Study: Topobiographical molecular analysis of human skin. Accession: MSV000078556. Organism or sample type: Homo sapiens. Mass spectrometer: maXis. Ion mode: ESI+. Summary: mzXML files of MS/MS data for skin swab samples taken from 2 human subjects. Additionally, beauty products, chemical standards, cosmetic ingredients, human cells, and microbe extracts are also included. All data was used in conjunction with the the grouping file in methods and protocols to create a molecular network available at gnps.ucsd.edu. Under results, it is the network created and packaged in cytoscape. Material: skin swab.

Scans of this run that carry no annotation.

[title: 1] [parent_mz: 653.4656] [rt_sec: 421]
| Product m/z | Abundance |
| :--- | :--- |
| 122.0346 | 5 |
| 313.1174 | 5 |
| 337.1058 | 100 |
| 338.1060 | 26 |
| 339.1154 | 10 |
| 365.1369 | 16 |
| 366.1464 | 6 |
| 644.9489 | 6 |
| 651.3538 | 5 |
| 653.4597 | 54 |
//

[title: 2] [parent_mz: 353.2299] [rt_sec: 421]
| Product m/z | Abundance |
| :--- | :--- |
| 127.0736 | 31 |
| 137.1033 | 32 |
| 151.0965 | 100 |
| 151.1609 | 32 |
| 166.0980 | 31 |
| 196.0131 | 31 |
| 196.1133 | 38 |
| 215.1333 | 38 |
| 291.1243 | 33 |
| 307.2975 | 33 |
//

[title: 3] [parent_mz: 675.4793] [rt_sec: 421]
| Product m/z | Abundance |
| :--- | :--- |
| 143.1065 | 9 |
| 163.0739 | 9 |
| 275.2003 | 8 |
| 312.3509 | 8 |
| 337.1046 | 78 |
| 365.1357 | 100 |
| 366.1377 | 11 |
| 669.9515 | 8 |
| 672.5219 | 15 |
| 675.4812 | 13 |
//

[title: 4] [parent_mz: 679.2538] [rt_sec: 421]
| Product m/z | Abundance |
| :--- | :--- |
| 115.0775 | 11 |
| 195.1046 | 9 |
| 316.0479 | 9 |
| 337.1041 | 75 |
| 338.1059 | 36 |
| 365.1371 | 100 |
| 366.1431 | 33 |
| 413.2987 | 10 |
| 633.1906 | 9 |
| 676.4584 | 11 |
//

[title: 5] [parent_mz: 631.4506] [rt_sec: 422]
| Product m/z | Abundance |
| :--- | :--- |
| 144.0786 | 6 |
| 243.0969 | 6 |
| 261.1101 | 15 |
| 337.1051 | 34 |
| 409.1249 | 27 |
| 410.1254 | 7 |
| 507.1981 | 22 |
| 508.2111 | 12 |
| 629.2327 | 100 |
| 631.4467 | 61 |
//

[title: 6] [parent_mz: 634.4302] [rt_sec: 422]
| Product m/z | Abundance |
| :--- | :--- |
| 325.2024 | 12 |
| 337.1052 | 35 |
| 338.1077 | 17 |
| 407.3116 | 14 |
| 631.2363 | 16 |
| 631.4468 | 37 |
| 631.9522 | 100 |
| 632.4100 | 13 |
| 632.4446 | 37 |
| 634.4241 | 59 |
//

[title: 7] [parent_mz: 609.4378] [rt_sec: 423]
| Product m/z | Abundance |
| :--- | :--- |
| 111.1173 | 11 |
| 133.0854 | 13 |
| 159.1183 | 11 |
| 163.0771 | 16 |
| 395.3638 | 54 |
| 396.3680 | 16 |
| 411.3689 | 17 |
| 600.9243 | 13 |
| 603.4080 | 13 |
| 609.4365 | 100 |
//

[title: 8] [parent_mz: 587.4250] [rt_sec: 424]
| Product m/z | Abundance |
| :--- | :--- |
| 133.0833 | 7 |
| 144.9845 | 5 |
| 177.1135 | 5 |
| 208.1511 | 6 |
| 578.9136 | 12 |
| 579.4108 | 15 |
| 579.4674 | 5 |
| 581.3998 | 6 |
| 581.8832 | 8 |
| 587.4250 | 100 |
//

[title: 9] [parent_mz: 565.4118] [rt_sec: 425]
| Product m/z | Abundance |
| :--- | :--- |
| 133.0871 | 11 |
| 177.1157 | 6 |
| 458.7899 | 7 |
| 483.4113 | 6 |
| 487.3655 | 13 |
| 556.9011 | 28 |
| 557.4010 | 18 |
| 559.3608 | 8 |
| 559.8795 | 8 |
| 565.4094 | 100 |
//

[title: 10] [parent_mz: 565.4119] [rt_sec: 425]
| Product m/z | Abundance |
| :--- | :--- |
| 133.0858 | 8 |
| 213.1171 | 4 |
| 458.7864 | 5 |
| 487.3629 | 4 |
| 556.9004 | 18 |
| 557.3986 | 11 |
| 559.3849 | 5 |
| 559.8826 | 5 |
| 563.3897 | 4 |
| 565.4100 | 100 |
//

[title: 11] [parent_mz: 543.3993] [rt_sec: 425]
| Product m/z | Abundance |
| :--- | :--- |
| 133.0862 | 19 |
| 177.1105 | 9 |
| 276.1775 | 6 |
| 295.6900 | 5 |
| 534.8839 | 33 |
| 535.3846 | 20 |
| 535.8934 | 7 |
| 537.3541 | 12 |
| 537.8605 | 10 |
| 543.3954 | 100 |
//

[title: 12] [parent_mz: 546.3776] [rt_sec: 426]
| Product m/z | Abundance |
| :--- | :--- |
| 133.0845 | 17 |
| 534.8818 | 26 |
| 535.3845 | 28 |
| 535.8884 | 23 |
| 537.3613 | 37 |
| 537.8610 | 14 |
| 543.3974 | 96 |
| 543.9004 | 100 |
| 544.3998 | 46 |
| 546.3756 | 59 |
//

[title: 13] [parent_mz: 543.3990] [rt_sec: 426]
| Product m/z | Abundance |
| :--- | :--- |
| 133.0863 | 6 |
| 428.2623 | 5 |
| 526.3766 | 6 |
| 534.8851 | 35 |
| 535.3896 | 22 |
| 535.8858 | 15 |
| 536.3898 | 6 |
| 537.3616 | 11 |
| 537.8538 | 6 |
| 543.3975 | 100 |
//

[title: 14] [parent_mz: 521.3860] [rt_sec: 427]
| Product m/z | Abundance |
| :--- | :--- |
| 133.0856 | 11 |
| 333.1886 | 7 |
| 377.2142 | 7 |
| 414.7545 | 6 |
| 512.8717 | 65 |
| 513.3697 | 38 |
| 513.8806 | 8 |
| 515.3509 | 28 |
| 515.8525 | 13 |
| 521.3840 | 100 |
//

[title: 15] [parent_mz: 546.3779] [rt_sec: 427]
| Product m/z | Abundance |
| :--- | :--- |
| 337.1099 | 14 |
| 534.8892 | 23 |
| 535.3800 | 25 |
| 535.8992 | 16 |
| 537.3580 | 16 |
| 537.8636 | 18 |
| 543.3982 | 86 |
| 543.8964 | 50 |
| 544.4025 | 25 |
| 546.3754 | 100 |
//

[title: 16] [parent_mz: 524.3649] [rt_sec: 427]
| Product m/z | Abundance |
| :--- | :--- |
| 133.0861 | 28 |
| 512.8701 | 70 |
| 513.3743 | 41 |
| 513.8768 | 25 |
| 515.3495 | 46 |
| 515.8572 | 27 |
| 521.3831 | 74 |
| 521.8870 | 77 |
| 522.3881 | 31 |
| 524.3630 | 100 |
//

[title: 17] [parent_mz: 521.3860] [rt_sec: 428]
| Product m/z | Abundance |
| :--- | :--- |
| 99.0839 | 6 |
| 239.1266 | 10 |
| 417.2456 | 13 |
| 504.3591 | 10 |
| 512.8704 | 51 |
| 513.3739 | 27 |
| 513.8707 | 26 |
| 515.3531 | 20 |
| 515.8431 | 8 |
| 521.3824 | 100 |
//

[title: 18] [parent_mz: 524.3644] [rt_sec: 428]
| Product m/z | Abundance |
| :--- | :--- |
| 102.0677 | 37 |
| 498.4926 | 27 |
| 512.8760 | 41 |
| 513.3741 | 32 |
| 513.8730 | 41 |
| 515.3452 | 83 |
| 521.3884 | 53 |
| 521.8887 | 29 |
| 522.3914 | 53 |
| 524.3669 | 100 |
//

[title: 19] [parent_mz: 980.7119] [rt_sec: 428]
| Product m/z | Abundance |
| :--- | :--- |
| 133.0848 | 8 |
| 201.0895 | 7 |
| 222.9991 | 7 |
| 243.0999 | 7 |
| 315.1685 | 7 |
| 386.3923 | 9 |
| 596.2819 | 7 |
| 700.3273 | 7 |
| 963.6740 | 8 |
| 980.7041 | 100 |
//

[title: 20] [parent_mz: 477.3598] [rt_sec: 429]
| Product m/z | Abundance |
| :--- | :--- |
| 124.0802 | 6 |
| 133.0858 | 11 |
| 285.2766 | 12 |
| 460.3349 | 6 |
| 468.8444 | 100 |
| 469.3464 | 39 |
| 469.8483 | 12 |
| 471.3230 | 34 |
| 471.8263 | 26 |
| 477.3567 | 65 |
//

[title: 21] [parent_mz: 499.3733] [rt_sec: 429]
| Product m/z | Abundance |
| :--- | :--- |
| 102.0673 | 19 |
| 177.1177 | 16 |
| 201.1140 | 12 |
| 395.2231 | 12 |
| 482.3844 | 16 |
| 490.8568 | 61 |
| 491.3571 | 40 |
| 492.3736 | 12 |
| 493.3379 | 27 |
| 499.3716 | 100 |
//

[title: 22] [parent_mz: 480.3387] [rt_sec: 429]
| Product m/z | Abundance |
| :--- | :--- |
| 133.0862 | 22 |
| 468.8428 | 75 |
| 469.3492 | 53 |
| 469.8506 | 26 |
| 471.3241 | 100 |
| 471.8224 | 66 |
| 472.3235 | 18 |
| 477.3582 | 41 |
| 477.8564 | 76 |
| 480.3375 | 94 |
//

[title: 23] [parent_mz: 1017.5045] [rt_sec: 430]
| Product m/z | Abundance |
| :--- | :--- |
| 111.0455 | 7 |
| 177.0920 | 9 |
| 201.1147 | 9 |
| 427.2107 | 18 |
| 428.2168 | 6 |
| 495.2580 | 9 |
| 600.2816 | 6 |
| 745.3414 | 9 |
| 1014.5753 | 6 |
| 1017.5004 | 100 |
//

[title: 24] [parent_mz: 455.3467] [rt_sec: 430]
| Product m/z | Abundance |
| :--- | :--- |
| 133.0852 | 12 |
| 340.2076 | 19 |
| 351.7031 | 12 |
| 438.3267 | 12 |
| 446.8316 | 100 |
| 447.3298 | 69 |
| 447.8319 | 20 |
| 449.3082 | 54 |
| 449.8120 | 51 |
| 455.3469 | 52 |
//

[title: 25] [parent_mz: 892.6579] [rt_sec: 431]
| Product m/z | Abundance |
| :--- | :--- |
| 91.0540 | 4 |
| 258.8822 | 4 |
| 427.2218 | 4 |
| 507.3387 | 5 |
| 795.5345 | 6 |
| 875.6302 | 13 |
| 876.6154 | 5 |
| 876.6578 | 6 |
| 889.5987 | 5 |
| 892.6570 | 100 |
//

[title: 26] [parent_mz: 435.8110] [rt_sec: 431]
| Product m/z | Abundance |
| :--- | :--- |
| 318.1944 | 21 |
| 329.1839 | 24 |
| 329.6926 | 14 |
| 418.3347 | 14 |
| 424.8174 | 45 |
| 425.3128 | 25 |
| 427.2962 | 100 |
| 427.8017 | 59 |
| 428.3000 | 28 |
| 435.8049 | 27 |
//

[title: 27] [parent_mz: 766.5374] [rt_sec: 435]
| Product m/z | Abundance |
| :--- | :--- |
| 193.1232 | 8 |
| 371.1841 | 9 |
| 421.2021 | 11 |
| 451.9602 | 10 |
| 518.9224 | 9 |
| 577.5306 | 9 |
| 712.9747 | 9 |
| 762.5911 | 29 |
| 763.5843 | 9 |
| 766.5374 | 100 |
//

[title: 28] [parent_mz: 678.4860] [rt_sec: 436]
| Product m/z | Abundance |
| :--- | :--- |
| 102.0668 | 3 |
| 337.1039 | 14 |
| 338.1104 | 8 |
| 365.1348 | 33 |
| 366.1394 | 8 |
| 367.1367 | 4 |
| 657.5135 | 3 |
| 674.5275 | 10 |
| 675.5320 | 6 |
| 678.4831 | 100 |
//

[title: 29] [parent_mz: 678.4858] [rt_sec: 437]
| Product m/z | Abundance |
| :--- | :--- |
| 336.7974 | 4 |
| 337.1051 | 25 |
| 338.1059 | 11 |
| 339.1042 | 7 |
| 365.1362 | 47 |
| 366.1392 | 12 |
| 653.3915 | 3 |
| 658.5063 | 9 |
| 675.5317 | 5 |
| 678.4849 | 100 |
//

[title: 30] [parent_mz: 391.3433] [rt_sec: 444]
| Product m/z | Abundance |
| :--- | :--- |
| 107.0700 | 17 |
| 133.0860 | 79 |
| 141.1627 | 12 |
| 151.0948 | 18 |
| 177.1131 | 24 |
| 195.1213 | 68 |
| 196.1260 | 20 |
| 241.2558 | 17 |
| 330.2327 | 11 |
| 391.3386 | 100 |
//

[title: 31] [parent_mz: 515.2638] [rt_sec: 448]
| Product m/z | Abundance |
| :--- | :--- |
| 155.0207 | 6 |
| 177.0872 | 5 |
| 252.1479 | 5 |
| 291.3111 | 5 |
| 321.1728 | 5 |
| 405.2784 | 6 |
| 423.3186 | 5 |
| 455.3525 | 5 |
| 513.3533 | 10 |
| 515.2621 | 100 |
//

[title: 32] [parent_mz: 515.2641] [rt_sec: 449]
| Product m/z | Abundance |
| :--- | :--- |
| 177.0887 | 3 |
| 227.1274 | 5 |
| 303.2230 | 4 |
| 332.2231 | 3 |
| 342.1792 | 3 |
| 392.7762 | 3 |
| 411.3102 | 3 |
| 513.3492 | 5 |
| 513.4103 | 3 |
| 515.2612 | 100 |
//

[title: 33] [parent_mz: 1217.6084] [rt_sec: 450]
| Product m/z | Abundance |
| :--- | :--- |
| 177.0906 | 6 |
| 202.1211 | 4 |
| 377.1842 | 5 |
| 401.2232 | 6 |
| 695.3552 | 6 |
| 799.3926 | 5 |
| 1095.5725 | 5 |
| 1213.6433 | 8 |
| 1215.7142 | 6 |
| 1217.6094 | 100 |
//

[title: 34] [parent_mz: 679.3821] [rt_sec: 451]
| Product m/z | Abundance |
| :--- | :--- |
| 194.0806 | 5 |
| 337.0282 | 12 |
| 337.1043 | 47 |
| 338.1065 | 10 |
| 365.1356 | 100 |
| 366.1378 | 35 |
| 367.1415 | 6 |
| 457.3465 | 7 |
| 637.3041 | 38 |
| 638.3125 | 6 |
//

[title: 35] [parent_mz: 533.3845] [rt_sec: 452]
| Product m/z | Abundance |
| :--- | :--- |
| 309.2790 | 87 |
| 310.2830 | 23 |
| 435.3709 | 17 |
| 452.3934 | 100 |
| 453.4008 | 46 |
| 457.3484 | 80 |
| 524.8677 | 32 |
| 525.3690 | 37 |
| 527.3511 | 41 |
| 533.3852 | 74 |
//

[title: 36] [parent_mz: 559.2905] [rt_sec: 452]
| Product m/z | Abundance |
| :--- | :--- |
| 142.9400 | 2 |
| 195.0608 | 2 |
| 239.0829 | 3 |
| 309.2800 | 2 |
| 391.2988 | 2 |
| 439.3386 | 4 |
| 442.3200 | 2 |
| 455.3310 | 2 |
| 557.3346 | 2 |
| 559.2894 | 100 |
//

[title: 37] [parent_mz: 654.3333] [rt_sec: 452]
| Product m/z | Abundance |
| :--- | :--- |
| 147.1160 | 11 |
| 227.0486 | 9 |
| 337.0244 | 31 |
| 337.1060 | 45 |
| 338.0310 | 12 |
| 393.0877 | 10 |
| 457.3450 | 9 |
| 637.3052 | 100 |
| 638.3058 | 41 |
| 639.3145 | 19 |
//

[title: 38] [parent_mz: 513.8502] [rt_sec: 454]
| Product m/z | Abundance |
| :--- | :--- |
| 239.2342 | 12 |
| 309.2776 | 25 |
| 435.3675 | 100 |
| 436.3774 | 23 |
| 502.8613 | 12 |
| 502.8925 | 10 |
| 503.3535 | 14 |
| 505.3370 | 10 |
| 511.3675 | 17 |
| 513.8462 | 12 |
//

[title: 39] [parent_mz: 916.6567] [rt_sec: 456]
| Product m/z | Abundance |
| :--- | :--- |
| 229.9204 | 13 |
| 309.2778 | 66 |
| 310.2809 | 24 |
| 319.9340 | 11 |
| 321.9278 | 15 |
| 453.9471 | 8 |
| 565.9630 | 12 |
| 677.9752 | 17 |
| 789.9911 | 28 |
| 916.6566 | 100 |
//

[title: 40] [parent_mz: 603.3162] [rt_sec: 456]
| Product m/z | Abundance |
| :--- | :--- |
| 146.1119 | 6 |
| 151.0314 | 11 |
| 175.1308 | 6 |
| 242.1924 | 6 |
| 347.2557 | 6 |
| 365.1375 | 12 |
| 483.3631 | 12 |
| 484.3632 | 9 |
| 564.3285 | 7 |
| 603.3162 | 100 |
//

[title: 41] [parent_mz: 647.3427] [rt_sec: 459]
| Product m/z | Abundance |
| :--- | :--- |
| 142.9367 | 3 |
| 195.0597 | 2 |
| 221.0765 | 2 |
| 239.0870 | 4 |
| 337.1006 | 2 |
| 527.3898 | 14 |
| 528.3911 | 6 |
| 543.3848 | 5 |
| 607.4241 | 2 |
| 647.3418 | 100 |
//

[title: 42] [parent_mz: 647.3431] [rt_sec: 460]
| Product m/z | Abundance |
| :--- | :--- |
| 142.9373 | 5 |
| 265.1033 | 2 |
| 266.1043 | 2 |
| 287.1421 | 2 |
| 337.1048 | 7 |
| 483.3637 | 2 |
| 527.3907 | 13 |
| 528.4012 | 4 |
| 567.4440 | 2 |
| 647.3412 | 100 |
//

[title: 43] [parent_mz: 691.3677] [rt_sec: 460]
| Product m/z | Abundance |
| :--- | :--- |
| 142.9403 | 6 |
| 287.1443 | 5 |
| 337.1019 | 4 |
| 392.2757 | 4 |
| 571.4174 | 35 |
| 572.4190 | 16 |
| 589.4285 | 4 |
| 590.4355 | 7 |
| 591.4299 | 7 |
| 691.3672 | 100 |
//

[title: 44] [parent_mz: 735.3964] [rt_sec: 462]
| Product m/z | Abundance |
| :--- | :--- |
| 309.1336 | 4 |
| 615.4419 | 33 |
| 616.4491 | 14 |
| 633.4542 | 4 |
| 634.4597 | 8 |
| 635.4655 | 6 |
| 636.4707 | 5 |
| 637.4646 | 6 |
| 655.5168 | 3 |
| 735.3936 | 100 |
//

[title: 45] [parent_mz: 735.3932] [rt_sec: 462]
| Product m/z | Abundance |
| :--- | :--- |
| 239.0873 | 4 |
| 365.2585 | 4 |
| 615.4432 | 37 |
| 616.4459 | 12 |
| 617.4579 | 7 |
| 633.4547 | 8 |
| 634.4559 | 10 |
| 635.4583 | 10 |
| 636.4694 | 7 |
| 735.3925 | 100 |
//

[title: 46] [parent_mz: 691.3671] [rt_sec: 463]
| Product m/z | Abundance |
| :--- | :--- |
| 239.0862 | 5 |
| 283.1097 | 6 |
| 309.2792 | 5 |
| 327.1399 | 4 |
| 337.0989 | 4 |
| 571.4177 | 17 |
| 572.4223 | 14 |
| 590.4339 | 4 |
| 611.4739 | 5 |
| 691.3671 | 100 |
//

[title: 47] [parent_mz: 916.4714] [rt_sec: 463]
| Product m/z | Abundance |
| :--- | :--- |
| 177.0903 | 75 |
| 319.9370 | 42 |
| 431.9536 | 28 |
| 453.9431 | 40 |
| 565.9656 | 72 |
| 675.9783 | 49 |
| 677.9764 | 67 |
| 779.4099 | 29 |
| 789.9949 | 100 |
| 916.4782 | 38 |
//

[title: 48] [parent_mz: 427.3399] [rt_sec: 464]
| Product m/z | Abundance |
| :--- | :--- |
| 201.1628 | 4 |
| 203.1509 | 5 |
| 240.0590 | 4 |
| 295.1924 | 4 |
| 367.3291 | 4 |
| 385.2232 | 4 |
| 411.3656 | 8 |
| 413.3473 | 5 |
| 425.3706 | 6 |
| 427.3392 | 100 |
//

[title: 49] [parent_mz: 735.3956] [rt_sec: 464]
| Product m/z | Abundance |
| :--- | :--- |
| 265.1069 | 7 |
| 435.3073 | 7 |
| 527.3946 | 6 |
| 571.4215 | 6 |
| 611.4913 | 6 |
| 615.4474 | 31 |
| 616.4487 | 21 |
| 635.4606 | 13 |
| 733.5134 | 8 |
| 735.3942 | 100 |
//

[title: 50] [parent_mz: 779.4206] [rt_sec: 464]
| Product m/z | Abundance |
| :--- | :--- |
| 309.1282 | 10 |
| 597.5196 | 8 |
| 659.4695 | 42 |
| 660.4699 | 19 |
| 677.4720 | 8 |
| 678.4764 | 18 |
| 679.4762 | 7 |
| 680.4961 | 7 |
| 777.5406 | 14 |
| 779.4161 | 100 |
//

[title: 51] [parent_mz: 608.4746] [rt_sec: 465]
| Product m/z | Abundance |
| :--- | :--- |
| 244.1643 | 8 |
| 295.2367 | 12 |
| 309.2792 | 100 |
| 310.2795 | 32 |
| 327.2202 | 21 |
| 328.2188 | 11 |
| 340.2204 | 12 |
| 591.4474 | 25 |
| 592.4529 | 26 |
| 608.4694 | 56 |
//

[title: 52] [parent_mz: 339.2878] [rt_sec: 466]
| Product m/z | Abundance |
| :--- | :--- |
| 105.0042 | 4 |
| 155.0107 | 3 |
| 163.0733 | 5 |
| 203.0189 | 7 |
| 227.0472 | 3 |
| 298.1717 | 4 |
| 321.2079 | 4 |
| 335.1549 | 3 |
| 337.1050 | 100 |
| 339.2870 | 29 |
//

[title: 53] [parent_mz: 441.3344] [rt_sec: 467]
| Product m/z | Abundance |
| :--- | :--- |
| 95.0895 | 15 |
| 186.1336 | 13 |
| 201.1627 | 19 |
| 217.1941 | 17 |
| 227.2170 | 16 |
| 247.1746 | 19 |
| 321.2188 | 20 |
| 426.3609 | 15 |
| 439.3399 | 61 |
| 441.3322 | 100 |
//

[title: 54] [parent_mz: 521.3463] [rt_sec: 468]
| Product m/z | Abundance |
| :--- | :--- |
| 227.1289 | 75 |
| 245.1382 | 100 |
| 246.1418 | 23 |
| 283.1740 | 23 |
| 313.2729 | 49 |
| 314.2784 | 26 |
| 479.3893 | 48 |
| 483.3680 | 37 |
| 484.3731 | 55 |
| 521.3419 | 40 |
//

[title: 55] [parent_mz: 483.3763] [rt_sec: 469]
| Product m/z | Abundance |
| :--- | :--- |
| 137.0567 | 9 |
| 141.1118 | 17 |
| 149.0343 | 12 |
| 183.1133 | 12 |
| 207.1197 | 10 |
| 239.1541 | 11 |
| 460.2870 | 10 |
| 481.2907 | 11 |
| 481.3580 | 49 |
| 483.3770 | 100 |
//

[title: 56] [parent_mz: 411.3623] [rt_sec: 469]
| Product m/z | Abundance |
| :--- | :--- |
| 119.0853 | 6 |
| 127.0736 | 7 |
| 167.0819 | 6 |
| 270.1345 | 6 |
| 345.2019 | 11 |
| 358.1764 | 7 |
| 396.4160 | 8 |
| 409.2906 | 6 |
| 409.3469 | 6 |
| 411.3635 | 100 |
//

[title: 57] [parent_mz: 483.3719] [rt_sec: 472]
| Product m/z | Abundance |
| :--- | :--- |
| 98.9830 | 8 |
| 141.1119 | 25 |
| 142.1685 | 7 |
| 201.1515 | 8 |
| 435.3668 | 9 |
| 440.1147 | 7 |
| 465.3814 | 10 |
| 480.3970 | 15 |
| 481.3631 | 22 |
| 483.3720 | 100 |
//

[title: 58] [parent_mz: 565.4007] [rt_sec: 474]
| Product m/z | Abundance |
| :--- | :--- |
| 95.0856 | 9 |
| 121.0399 | 20 |
| 147.0535 | 10 |
| 151.9416 | 10 |
| 279.2222 | 10 |
| 298.7487 | 13 |
| 312.2510 | 18 |
| 327.2058 | 13 |
| 548.4103 | 13 |
| 565.4025 | 100 |
//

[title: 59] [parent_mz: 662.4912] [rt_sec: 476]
| Product m/z | Abundance |
| :--- | :--- |
| 133.9854 | 3 |
| 145.1252 | 3 |
| 269.2203 | 3 |
| 333.2928 | 3 |
| 353.2679 | 3 |
| 641.5033 | 5 |
| 642.5095 | 3 |
| 658.5421 | 6 |
| 659.5438 | 6 |
| 662.4894 | 100 |
//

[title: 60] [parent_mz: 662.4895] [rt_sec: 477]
| Product m/z | Abundance |
| :--- | :--- |
| 97.1009 | 13 |
| 151.1017 | 13 |
| 270.7067 | 14 |
| 283.1532 | 13 |
| 433.2925 | 14 |
| 595.5030 | 17 |
| 639.4348 | 13 |
| 658.5297 | 23 |
| 659.5328 | 13 |
| 662.4910 | 100 |
//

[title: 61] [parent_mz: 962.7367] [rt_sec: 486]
| Product m/z | Abundance |
| :--- | :--- |
| 115.1109 | 4 |
| 117.0937 | 4 |
| 173.1518 | 5 |
| 232.2072 | 5 |
| 411.2035 | 4 |
| 529.3505 | 4 |
| 738.5068 | 4 |
| 866.8246 | 4 |
| 945.7056 | 7 |
| 962.7335 | 100 |
//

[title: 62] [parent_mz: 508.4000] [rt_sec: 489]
| Product m/z | Abundance |
| :--- | :--- |
| 207.1083 | 10 |
| 207.1412 | 12 |
| 239.1480 | 10 |
| 270.2391 | 9 |
| 427.3381 | 100 |
| 428.3449 | 31 |
| 482.8362 | 10 |
| 505.3645 | 13 |
| 506.3564 | 15 |
| 508.3965 | 12 |
//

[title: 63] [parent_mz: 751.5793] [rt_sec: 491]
| Product m/z | Abundance |
| :--- | :--- |
| 117.0897 | 16 |
| 173.1517 | 15 |
| 231.1961 | 10 |
| 327.7514 | 10 |
| 338.1159 | 14 |
| 365.1422 | 11 |
| 743.0445 | 12 |
| 748.5948 | 10 |
| 749.4112 | 11 |
| 751.5688 | 100 |
//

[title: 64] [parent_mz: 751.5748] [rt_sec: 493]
| Product m/z | Abundance |
| :--- | :--- |
| 115.1108 | 22 |
| 117.0921 | 35 |
| 173.1516 | 46 |
| 231.1913 | 21 |
| 337.1008 | 18 |
| 365.1384 | 16 |
| 642.4545 | 16 |
| 748.5355 | 19 |
| 749.4833 | 74 |
| 751.5729 | 100 |
//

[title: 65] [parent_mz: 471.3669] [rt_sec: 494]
| Product m/z | Abundance |
| :--- | :--- |
| 109.0624 | 13 |
| 134.0866 | 9 |
| 141.0258 | 11 |
| 188.1272 | 9 |
| 397.2489 | 10 |
| 404.2300 | 11 |
| 455.3790 | 10 |
| 468.4235 | 18 |
| 469.3569 | 30 |
| 471.3660 | 100 |
//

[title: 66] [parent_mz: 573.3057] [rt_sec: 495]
| Product m/z | Abundance |
| :--- | :--- |
| 142.9384 | 3 |
| 265.1040 | 1 |
| 425.3218 | 1 |
| 453.3540 | 2 |
| 454.3580 | 1 |
| 469.3547 | 3 |
| 493.3470 | 2 |
| 494.3469 | 1 |
| 571.4124 | 2 |
| 573.3037 | 100 |
//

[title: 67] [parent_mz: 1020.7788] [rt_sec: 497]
| Product m/z | Abundance |
| :--- | :--- |
| 115.1138 | 7 |
| 117.0890 | 7 |
| 123.0802 | 7 |
| 173.1545 | 12 |
| 194.1055 | 8 |
| 237.1048 | 7 |
| 250.2131 | 7 |
| 747.9062 | 11 |
| 1017.4940 | 8 |
| 1020.7766 | 100 |
//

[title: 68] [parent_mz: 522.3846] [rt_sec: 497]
| Product m/z | Abundance |
| :--- | :--- |
| 115.1105 | 40 |
| 173.1551 | 64 |
| 231.1956 | 39 |
| 269.7215 | 45 |
| 270.2229 | 43 |
| 510.8881 | 94 |
| 511.3919 | 86 |
| 513.3683 | 36 |
| 513.8693 | 56 |
| 522.3859 | 100 |
//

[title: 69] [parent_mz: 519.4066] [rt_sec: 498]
| Product m/z | Abundance |
| :--- | :--- |
| 115.1106 | 45 |
| 173.1542 | 44 |
| 214.1514 | 27 |
| 231.1923 | 31 |
| 298.7394 | 31 |
| 510.8904 | 88 |
| 511.3964 | 100 |
| 511.8951 | 43 |
| 513.3699 | 86 |
| 519.4055 | 85 |
//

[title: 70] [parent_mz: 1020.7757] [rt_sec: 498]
| Product m/z | Abundance |
| :--- | :--- |
| 115.1125 | 9 |
| 117.0911 | 6 |
| 211.2029 | 4 |
| 231.1985 | 5 |
| 284.8621 | 4 |
| 337.2574 | 3 |
| 365.1337 | 4 |
| 477.4428 | 4 |
| 1003.7447 | 5 |
| 1020.7725 | 100 |
//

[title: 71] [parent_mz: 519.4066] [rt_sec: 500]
| Product m/z | Abundance |
| :--- | :--- |
| 117.0922 | 17 |
| 173.1527 | 36 |
| 214.1546 | 31 |
| 243.1774 | 18 |
| 510.8917 | 100 |
| 511.3914 | 50 |
| 511.8949 | 26 |
| 513.3702 | 30 |
| 513.8728 | 29 |
| 519.4028 | 65 |
//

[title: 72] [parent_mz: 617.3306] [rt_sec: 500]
| Product m/z | Abundance |
| :--- | :--- |
| 239.0920 | 7 |
| 382.3059 | 8 |
| 439.3601 | 10 |
| 479.4258 | 7 |
| 497.3783 | 15 |
| 513.3732 | 10 |
| 596.5234 | 12 |
| 615.4140 | 12 |
| 615.4735 | 7 |
| 617.3300 | 100 |
//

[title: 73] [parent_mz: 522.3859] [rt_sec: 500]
| Product m/z | Abundance |
| :--- | :--- |
| 173.1543 | 74 |
| 231.1938 | 38 |
| 510.8918 | 64 |
| 511.3925 | 70 |
| 511.8929 | 46 |
| 513.3661 | 66 |
| 513.8659 | 51 |
| 519.9102 | 58 |
| 520.4058 | 41 |
| 522.3824 | 100 |
//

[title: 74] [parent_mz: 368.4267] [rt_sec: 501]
| Product m/z | Abundance |
| :--- | :--- |
| 111.1173 | 5 |
| 133.0985 | 5 |
| 153.1253 | 5 |
| 193.1978 | 5 |
| 282.2706 | 4 |
| 296.8651 | 5 |
| 350.3441 | 4 |
| 365.1367 | 6 |
| 366.1413 | 51 |
| 368.4255 | 100 |
//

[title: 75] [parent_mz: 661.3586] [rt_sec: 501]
| Product m/z | Abundance |
| :--- | :--- |
| 142.9390 | 3 |
| 239.0840 | 3 |
| 265.1006 | 3 |
| 283.1185 | 3 |
| 541.4030 | 17 |
| 542.4102 | 7 |
| 581.3871 | 5 |
| 625.4719 | 3 |
| 659.4813 | 3 |
| 661.3569 | 100 |
//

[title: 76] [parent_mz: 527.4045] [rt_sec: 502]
| Product m/z | Abundance |
| :--- | :--- |
| 133.0847 | 11 |
| 177.1168 | 17 |
| 255.2417 | 10 |
| 511.4056 | 14 |
| 518.8842 | 46 |
| 519.3898 | 23 |
| 524.3591 | 19 |
| 524.8598 | 17 |
| 525.3741 | 14 |
| 527.4052 | 100 |
//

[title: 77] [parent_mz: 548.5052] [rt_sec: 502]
| Product m/z | Abundance |
| :--- | :--- |
| 92.0604 | 11 |
| 161.1298 | 10 |
| 198.2211 | 10 |
| 221.1384 | 10 |
| 300.2863 | 20 |
| 401.0624 | 10 |
| 462.9912 | 10 |
| 497.8978 | 10 |
| 527.9788 | 10 |
| 548.5038 | 100 |
//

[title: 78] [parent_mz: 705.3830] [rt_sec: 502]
| Product m/z | Abundance |
| :--- | :--- |
| 175.1334 | 7 |
| 287.1524 | 9 |
| 365.1360 | 61 |
| 366.1406 | 26 |
| 585.4314 | 30 |
| 586.4354 | 13 |
| 603.4604 | 8 |
| 702.4945 | 7 |
| 702.5343 | 7 |
| 705.3819 | 100 |
//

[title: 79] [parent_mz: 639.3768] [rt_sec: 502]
| Product m/z | Abundance |
| :--- | :--- |
| 213.0300 | 8 |
| 365.1336 | 9 |
| 556.4687 | 12 |
| 559.4183 | 100 |
| 560.4149 | 37 |
| 561.4290 | 10 |
| 599.4211 | 8 |
| 635.8952 | 8 |
| 637.4693 | 9 |
| 637.5489 | 9 |
//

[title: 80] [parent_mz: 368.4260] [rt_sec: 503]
| Product m/z | Abundance |
| :--- | :--- |
| 101.0609 | 4 |
| 147.1158 | 3 |
| 227.1331 | 3 |
| 259.1701 | 3 |
| 301.2041 | 3 |
| 351.2825 | 3 |
| 366.1384 | 63 |
| 368.4249 | 100 |
//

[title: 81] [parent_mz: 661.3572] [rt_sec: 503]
| Product m/z | Abundance |
| :--- | :--- |
| 161.1348 | 4 |
| 283.2610 | 4 |
| 288.1534 | 3 |
| 537.3815 | 4 |
| 541.4041 | 14 |
| 641.4977 | 3 |
| 659.4067 | 4 |
| 659.4669 | 4 |
| 659.5178 | 4 |
| 661.3567 | 100 |
//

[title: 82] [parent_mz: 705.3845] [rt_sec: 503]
| Product m/z | Abundance |
| :--- | :--- |
| 105.0327 | 6 |
| 163.0703 | 6 |
| 365.1362 | 34 |
| 366.1363 | 15 |
| 583.3553 | 4 |
| 585.4319 | 30 |
| 586.4359 | 9 |
| 603.4431 | 4 |
| 605.4433 | 5 |
| 705.3822 | 100 |
//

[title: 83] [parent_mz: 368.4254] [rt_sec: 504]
| Product m/z | Abundance |
| :--- | :--- |
| 133.0984 | 2 |
| 158.9615 | 2 |
| 164.0757 | 2 |
| 195.1232 | 2 |
| 241.2031 | 2 |
| 332.3495 | 2 |
| 335.2540 | 2 |
| 352.3582 | 3 |
| 366.1383 | 29 |
| 368.4247 | 100 |
//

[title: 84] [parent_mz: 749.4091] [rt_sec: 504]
| Product m/z | Abundance |
| :--- | :--- |
| 115.1116 | 14 |
| 173.1535 | 15 |
| 269.7153 | 11 |
| 298.7418 | 8 |
| 347.2775 | 8 |
| 629.4610 | 38 |
| 630.4544 | 23 |
| 669.5092 | 9 |
| 743.5583 | 8 |
| 749.4066 | 100 |
//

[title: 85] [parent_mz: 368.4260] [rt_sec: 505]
| Product m/z | Abundance |
| :--- | :--- |
| 244.1052 | 3 |
| 296.2899 | 2 |
| 307.2137 | 3 |
| 324.3193 | 2 |
| 334.3353 | 2 |
| 353.3500 | 2 |
| 365.1345 | 3 |
| 366.1387 | 30 |
| 368.4244 | 100 |
//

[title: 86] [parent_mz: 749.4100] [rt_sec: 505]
| Product m/z | Abundance |
| :--- | :--- |
| 115.1154 | 9 |
| 173.1495 | 13 |
| 231.1949 | 12 |
| 289.2343 | 7 |
| 309.2751 | 6 |
| 629.4596 | 48 |
| 630.4605 | 10 |
| 743.0458 | 6 |
| 743.5800 | 6 |
| 749.4091 | 100 |
//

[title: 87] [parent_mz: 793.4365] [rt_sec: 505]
| Product m/z | Abundance |
| :--- | :--- |
| 127.0377 | 7 |
| 227.2020 | 6 |
| 233.9222 | 8 |
| 295.2265 | 7 |
| 311.2928 | 7 |
| 365.1384 | 11 |
| 673.4865 | 43 |
| 674.4913 | 27 |
| 791.5786 | 7 |
| 793.4351 | 100 |
//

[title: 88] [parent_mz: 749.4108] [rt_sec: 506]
| Product m/z | Abundance |
| :--- | :--- |
| 283.1164 | 7 |
| 309.2721 | 6 |
| 365.1331 | 8 |
| 585.4214 | 6 |
| 629.4615 | 35 |
| 630.4634 | 14 |
| 648.4658 | 8 |
| 743.0556 | 8 |
| 747.5526 | 10 |
| 749.4080 | 100 |
//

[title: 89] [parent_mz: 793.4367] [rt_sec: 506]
| Product m/z | Abundance |
| :--- | :--- |
| 99.0463 | 6 |
| 477.3581 | 7 |
| 599.3881 | 6 |
| 673.2234 | 6 |
| 673.4835 | 22 |
| 674.4871 | 16 |
| 691.4922 | 6 |
| 692.4914 | 15 |
| 707.3742 | 7 |
| 793.4328 | 100 |
//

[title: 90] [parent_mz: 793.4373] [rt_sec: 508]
| Product m/z | Abundance |
| :--- | :--- |
| 149.0252 | 24 |
| 227.2141 | 8 |
| 391.2911 | 14 |
| 413.2684 | 13 |
| 673.4866 | 40 |
| 674.4874 | 21 |
| 676.4958 | 8 |
| 692.5005 | 12 |
| 693.4977 | 10 |
| 793.4363 | 100 |
//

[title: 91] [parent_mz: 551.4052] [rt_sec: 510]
| Product m/z | Abundance |
| :--- | :--- |
| 173.1557 | 18 |
| 231.1952 | 25 |
| 539.9120 | 56 |
| 540.4147 | 47 |
| 540.9138 | 26 |
| 542.3952 | 35 |
| 542.8947 | 33 |
| 548.4264 | 40 |
| 548.9300 | 49 |
| 551.4036 | 100 |
//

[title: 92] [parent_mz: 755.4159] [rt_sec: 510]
| Product m/z | Abundance |
| :--- | :--- |
| 116.1164 | 9 |
| 173.1524 | 28 |
| 185.1395 | 9 |
| 255.2322 | 15 |
| 272.6993 | 10 |
| 298.7489 | 10 |
| 349.1877 | 9 |
| 365.1352 | 100 |
| 366.1377 | 22 |
| 753.0778 | 12 |
//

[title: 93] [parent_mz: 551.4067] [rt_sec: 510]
| Product m/z | Abundance |
| :--- | :--- |
| 173.1546 | 24 |
| 539.9130 | 31 |
| 540.4117 | 48 |
| 540.9167 | 18 |
| 542.3915 | 29 |
| 542.8895 | 26 |
| 548.4229 | 47 |
| 548.9293 | 43 |
| 549.4293 | 23 |
| 551.4055 | 100 |
//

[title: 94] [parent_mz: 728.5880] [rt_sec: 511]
| Product m/z | Abundance |
| :--- | :--- |
| 221.1358 | 7 |
| 265.1716 | 12 |
| 337.1035 | 39 |
| 338.1104 | 8 |
| 341.3392 | 7 |
| 385.3715 | 7 |
| 711.5565 | 30 |
| 712.5610 | 11 |
| 714.5682 | 7 |
| 728.5860 | 100 |
//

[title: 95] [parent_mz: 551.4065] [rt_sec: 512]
| Product m/z | Abundance |
| :--- | :--- |
| 173.1534 | 26 |
| 214.1568 | 33 |
| 233.1766 | 18 |
| 539.9118 | 39 |
| 540.4129 | 84 |
| 542.3920 | 43 |
| 548.4279 | 63 |
| 548.9283 | 50 |
| 549.4310 | 24 |
| 551.4045 | 100 |
//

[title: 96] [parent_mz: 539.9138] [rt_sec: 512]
| Product m/z | Abundance |
| :--- | :--- |
| 115.1117 | 32 |
| 173.1518 | 33 |
| 185.1502 | 25 |
| 231.1968 | 24 |
| 269.7187 | 34 |
| 301.2196 | 20 |
| 405.3211 | 22 |
| 536.5701 | 37 |
| 537.5776 | 100 |
| 539.9120 | 63 |
//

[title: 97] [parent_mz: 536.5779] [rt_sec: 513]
| Product m/z | Abundance |
| :--- | :--- |
| 117.0911 | 11 |
| 173.1522 | 13 |
| 175.1313 | 22 |
| 233.1769 | 14 |
| 284.2931 | 12 |
| 285.3029 | 12 |
| 289.2364 | 11 |
| 365.1336 | 12 |
| 455.2426 | 20 |
| 536.5760 | 100 |
//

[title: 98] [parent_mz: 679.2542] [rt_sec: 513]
| Product m/z | Abundance |
| :--- | :--- |
| 171.1256 | 3 |
| 243.0958 | 3 |
| 283.2659 | 4 |
| 337.1053 | 48 |
| 338.1092 | 8 |
| 365.1361 | 100 |
| 366.1407 | 21 |
| 367.1401 | 4 |
| 551.3397 | 4 |
| 677.4536 | 4 |
//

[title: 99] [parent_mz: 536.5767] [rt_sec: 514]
| Product m/z | Abundance |
| :--- | :--- |
| 145.1018 | 6 |
| 191.9039 | 6 |
| 244.2077 | 6 |
| 270.7230 | 6 |
| 284.2888 | 14 |
| 285.2961 | 8 |
| 440.2523 | 7 |
| 493.4193 | 8 |
| 534.3686 | 9 |
| 536.5742 | 100 |
//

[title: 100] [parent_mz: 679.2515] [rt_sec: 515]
| Product m/z | Abundance |
| :--- | :--- |
| 141.1149 | 6 |
| 283.2647 | 6 |
| 284.2622 | 4 |
| 337.1037 | 52 |
| 338.1067 | 12 |
| 365.1358 | 100 |
| 366.1394 | 28 |
| 405.3661 | 4 |
| 677.5045 | 4 |
| 677.6133 | 4 |
//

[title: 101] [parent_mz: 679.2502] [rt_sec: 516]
| Product m/z | Abundance |
| :--- | :--- |
| 283.2651 | 4 |
| 337.1049 | 41 |
| 338.1070 | 9 |
| 362.2555 | 4 |
| 365.1349 | 100 |
| 366.1387 | 29 |
| 367.1451 | 4 |
| 675.6224 | 5 |
| 676.6069 | 3 |
| 677.6152 | 4 |
//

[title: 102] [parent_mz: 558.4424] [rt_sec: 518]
| Product m/z | Abundance |
| :--- | :--- |
| 115.1073 | 18 |
| 134.1027 | 16 |
| 279.1956 | 16 |
| 286.2192 | 16 |
| 301.2212 | 16 |
| 325.2580 | 16 |
| 415.1680 | 16 |
| 490.3179 | 16 |
| 556.4164 | 16 |
| 558.4429 | 100 |
//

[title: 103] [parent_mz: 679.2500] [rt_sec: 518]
| Product m/z | Abundance |
| :--- | :--- |
| 107.9688 | 6 |
| 283.2611 | 11 |
| 284.2637 | 9 |
| 337.1039 | 95 |
| 338.1063 | 26 |
| 365.1360 | 100 |
| 366.1350 | 33 |
| 439.2015 | 9 |
| 565.5001 | 6 |
| 677.4539 | 8 |
//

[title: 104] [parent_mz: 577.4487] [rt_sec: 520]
| Product m/z | Abundance |
| :--- | :--- |
| 117.0899 | 23 |
| 173.1538 | 30 |
| 298.7349 | 16 |
| 337.1053 | 25 |
| 568.9294 | 41 |
| 569.4343 | 51 |
| 569.9305 | 22 |
| 571.4200 | 23 |
| 571.9171 | 16 |
| 577.4478 | 100 |
//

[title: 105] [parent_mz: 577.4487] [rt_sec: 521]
| Product m/z | Abundance |
| :--- | :--- |
| 115.1128 | 18 |
| 117.0899 | 11 |
| 173.1543 | 15 |
| 298.7402 | 11 |
| 327.7663 | 11 |
| 568.9329 | 71 |
| 569.4335 | 28 |
| 569.9354 | 26 |
| 570.4422 | 13 |
| 577.4460 | 100 |
//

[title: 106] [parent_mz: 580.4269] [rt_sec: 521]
| Product m/z | Abundance |
| :--- | :--- |
| 173.1529 | 13 |
| 269.7151 | 12 |
| 568.9337 | 31 |
| 569.4346 | 18 |
| 569.9347 | 17 |
| 571.4096 | 28 |
| 577.4437 | 47 |
| 577.9474 | 43 |
| 578.4520 | 45 |
| 580.4266 | 100 |
//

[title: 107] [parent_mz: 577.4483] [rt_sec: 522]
| Product m/z | Abundance |
| :--- | :--- |
| 117.0918 | 9 |
| 173.1531 | 16 |
| 231.1967 | 7 |
| 568.9345 | 49 |
| 569.4347 | 38 |
| 569.9368 | 15 |
| 571.4093 | 11 |
| 571.9130 | 7 |
| 572.4095 | 7 |
| 577.4472 | 100 |
//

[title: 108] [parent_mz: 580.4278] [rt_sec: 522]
| Product m/z | Abundance |
| :--- | :--- |
| 115.1142 | 13 |
| 117.0903 | 16 |
| 568.9332 | 37 |
| 569.4323 | 37 |
| 571.4125 | 16 |
| 571.9127 | 19 |
| 577.4465 | 61 |
| 577.9477 | 66 |
| 578.4490 | 29 |
| 580.4256 | 100 |
//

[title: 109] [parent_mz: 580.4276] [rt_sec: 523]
| Product m/z | Abundance |
| :--- | :--- |
| 173.1532 | 14 |
| 568.9329 | 26 |
| 569.4337 | 22 |
| 569.9355 | 15 |
| 571.4097 | 13 |
| 571.9113 | 13 |
| 577.4462 | 49 |
| 577.9472 | 40 |
| 578.4484 | 22 |
| 580.4260 | 100 |
//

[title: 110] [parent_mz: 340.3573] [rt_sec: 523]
| Product m/z | Abundance |
| :--- | :--- |
| 105.0319 | 10 |
| 161.0969 | 4 |
| 163.0751 | 32 |
| 198.1874 | 5 |
| 224.2060 | 4 |
| 284.2883 | 5 |
| 321.1653 | 4 |
| 337.1034 | 7 |
| 338.1058 | 35 |
| 340.3557 | 100 |
//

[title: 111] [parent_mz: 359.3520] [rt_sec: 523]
| Product m/z | Abundance |
| :--- | :--- |
| 105.0331 | 37 |
| 106.0376 | 10 |
| 107.0679 | 3 |
| 123.9839 | 3 |
| 163.0753 | 100 |
| 164.0804 | 10 |
| 183.0083 | 4 |
| 279.2256 | 3 |
| 357.2588 | 4 |
| 357.3239 | 6 |
//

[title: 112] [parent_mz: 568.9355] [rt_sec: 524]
| Product m/z | Abundance |
| :--- | :--- |
| 115.1113 | 53 |
| 173.1548 | 84 |
| 214.1563 | 38 |
| 231.1945 | 36 |
| 269.7193 | 29 |
| 298.7402 | 20 |
| 301.2196 | 28 |
| 552.4919 | 50 |
| 553.4972 | 20 |
| 568.9329 | 100 |
//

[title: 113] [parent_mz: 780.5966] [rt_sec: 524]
| Product m/z | Abundance |
| :--- | :--- |
| 115.1123 | 9 |
| 173.1562 | 7 |
| 231.1958 | 9 |
| 233.1667 | 6 |
| 337.1032 | 8 |
| 365.1350 | 100 |
| 366.1348 | 22 |
| 367.1383 | 7 |
| 465.3738 | 7 |
| 780.5904 | 56 |
//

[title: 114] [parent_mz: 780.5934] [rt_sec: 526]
| Product m/z | Abundance |
| :--- | :--- |
| 173.1543 | 14 |
| 175.1335 | 6 |
| 231.1980 | 7 |
| 365.1363 | 100 |
| 366.1383 | 21 |
| 369.2625 | 6 |
| 465.3766 | 9 |
| 666.6928 | 6 |
| 778.6395 | 6 |
| 780.5917 | 52 |
//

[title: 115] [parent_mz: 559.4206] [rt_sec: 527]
| Product m/z | Abundance |
| :--- | :--- |
| 98.0751 | 9 |
| 112.0862 | 25 |
| 137.1405 | 10 |
| 141.1134 | 100 |
| 142.1169 | 12 |
| 287.0710 | 10 |
| 364.3096 | 10 |
| 543.5262 | 10 |
| 549.4226 | 10 |
| 557.4495 | 15 |
//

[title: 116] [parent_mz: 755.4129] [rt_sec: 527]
| Product m/z | Abundance |
| :--- | :--- |
| 98.1106 | 6 |
| 181.1545 | 5 |
| 337.1046 | 100 |
| 338.1086 | 30 |
| 339.1093 | 12 |
| 441.3073 | 7 |
| 442.3073 | 5 |
| 443.3073 | 8 |
| 753.4676 | 6 |
| 753.5659 | 7 |
//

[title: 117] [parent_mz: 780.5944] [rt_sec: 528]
| Product m/z | Abundance |
| :--- | :--- |
| 115.1102 | 4 |
| 117.0926 | 5 |
| 173.1542 | 8 |
| 175.1321 | 4 |
| 337.1060 | 6 |
| 365.1354 | 100 |
| 366.1403 | 15 |
| 467.3859 | 5 |
| 772.0874 | 3 |
| 780.5922 | 57 |
//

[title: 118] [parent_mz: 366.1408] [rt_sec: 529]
| Product m/z | Abundance |
| :--- | :--- |
| 107.0946 | 4 |
| 141.1131 | 5 |
| 208.9434 | 5 |
| 243.0997 | 5 |
| 262.0715 | 4 |
| 277.8451 | 4 |
| 279.1524 | 5 |
| 366.1380 | 100 |
//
